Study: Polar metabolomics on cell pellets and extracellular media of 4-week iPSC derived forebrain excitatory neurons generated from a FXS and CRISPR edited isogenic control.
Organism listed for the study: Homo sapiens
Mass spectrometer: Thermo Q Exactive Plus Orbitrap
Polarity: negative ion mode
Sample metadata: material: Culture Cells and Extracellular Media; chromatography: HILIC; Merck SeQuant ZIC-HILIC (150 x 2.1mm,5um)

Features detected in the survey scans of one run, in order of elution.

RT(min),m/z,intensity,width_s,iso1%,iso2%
7.27,468.130,2.6e5,4,-,-
7.27,295.050,1.7e5,3,-,-
7.27,76.003,1.6e5,9,-,-
7.27,329.153,1.5e5,8,29,32
7.27,110.925,9.3e4,14,-,-
7.27,328.169,2.8e5,10,15,28
7.29,209.934,4.3e5,19,-,-
7.29,155.910,3.6e5,10,-,-
7.29,157.907,2.3e5,9,-,-
7.29,212.928,1.1e5,12,-,-
7.29,168.831,1.0e5,14,-,-
7.29,141.030,9.3e4,9,-,-
7.29,236.105,9.3e4,12,-,-
7.29,84.019,8.5e4,10,-,-
7.29,106.048,8.2e4,17,-,-
7.29,160.070,7.7e4,7,-,-
7.32,166.835,1.9e5,17,-,-
7.32,211.931,1.6e5,19,-,-
7.32,137.046,1.5e5,12,-,-
7.32,335.903,1.3e5,12,-,-
7.32,333.916,1.3e5,10,-,-
7.32,268.902,1.1e5,17,-,-
7.32,215.057,9.3e4,7,-,-
7.32,112.922,9.3e4,10,-,-
7.32,289.070,8.5e4,9,-,-
7.34,288.909,6.3e5,13,-,-
7.34,336.899,5.4e5,12,21,12
7.34,152.883,3.1e5,16,-,-
7.34,150.886,2.9e5,16,-,-
7.34,287.912,2.5e5,13,-,-
7.34,253.086,2.0e5,12,-,-
7.34,116.003,1.9e5,12,-,-
7.34,104.024,1.4e5,12,-,-
7.34,277.932,1.4e5,10,-,-
7.34,380.906,1.3e5,10,-,-
7.34,315.905,1.1e5,12,-,-
7.34,154.880,1.0e5,13,-,-
7.34,195.051,9.2e4,9,-,-
7.34,390.886,8.1e4,6,-,-
7.34,278.929,7.7e4,12,-,-
7.35,329.923,3.7e5,11,-,-
7.35,414.129,2.0e5,9,9,38
7.37,129.892,7.3e5,13,-,-
7.37,246.057,5.1e5,12,9,32
7.37,134.883,4.3e5,13,-,-
7.37,311.912,3.6e5,11,-,-
7.37,169.097,3.3e5,12,-,-
7.37,406.903,3.0e5,10,18,8
7.37,257.925,2.7e5,10,-,-
7.37,233.924,2.5e5,12,-,-
7.37,346.891,2.2e5,7,-,-
7.37,364.890,2.1e5,10,32,-
7.37,275.936,2.1e5,12,-,-
7.37,270.798,1.8e5,16,-,-
7.37,266.804,1.6e5,16,-,-
7.37,254.939,1.6e5,9,-,-
7.37,234.922,1.4e5,13,-,-
7.37,118.000,1.4e5,13,-,-
7.37,108.901,1.3e5,13,-,-
7.37,289.909,1.1e5,12,-,-
7.37,251.945,9.7e4,9,-,-
7.37,348.888,9.7e4,7,-,-
7.37,260.918,9.6e4,12,-,-
7.37,440.873,9.3e4,10,20,54
7.37,259.921,1.7e5,12,7,-
7.39,377.086,3.9e5,13,-,-
7.39,146.866,3.7e5,12,-,-
7.39,144.869,3.5e5,12,-,-
7.39,252.942,3.3e5,10,-,-
7.39,197.957,2.8e5,10,-,-
7.39,268.801,2.4e5,15,-,-
7.39,292.892,1.8e5,9,-,-
7.39,163.039,1.5e5,12,-,-
7.39,215.009,1.5e5,42,-,-
7.39,396.866,9.3e4,12,-,-
7.41,310.903,2.2e5,9,24,9
7.41,234.931,1.7e5,9,-,-
7.41,118.050,1.5e5,14,-,-
7.41,199.954,1.5e5,7,-,-
7.41,370.869,1.4e5,7,26,10
7.41,148.863,1.3e5,10,-,-
7.41,274.094,9.8e4,10,-,-
7.41,249.024,8.5e4,10,-,-
7.41,252.066,8.0e4,6,-,-
7.41,346.879,7.6e4,9,-,-
7.42,366.886,1.1e5,10,-,-
7.44,363.023,6.0e5,10,14,11
7.44,158.081,3.6e5,20,-,-
7.44,280.104,3.1e5,12,-,-
7.44,206.072,2.2e5,9,-,-
7.44,144.066,1.8e5,37,-,-
7.44,379.083,1.7e5,12,-,-
7.44,119.034,1.5e5,12,-,-
7.44,441.001,1.1e5,9,13,-
7.44,379.115,1.1e5,7,-,-
7.44,379.137,1.1e5,6,-,-
7.44,311.044,1.1e5,16,-,-
7.44,388.023,9.4e4,10,-,-
7.44,272.795,7.9e4,9,-,-
7.44,389.020,1.8e5,9,12,-
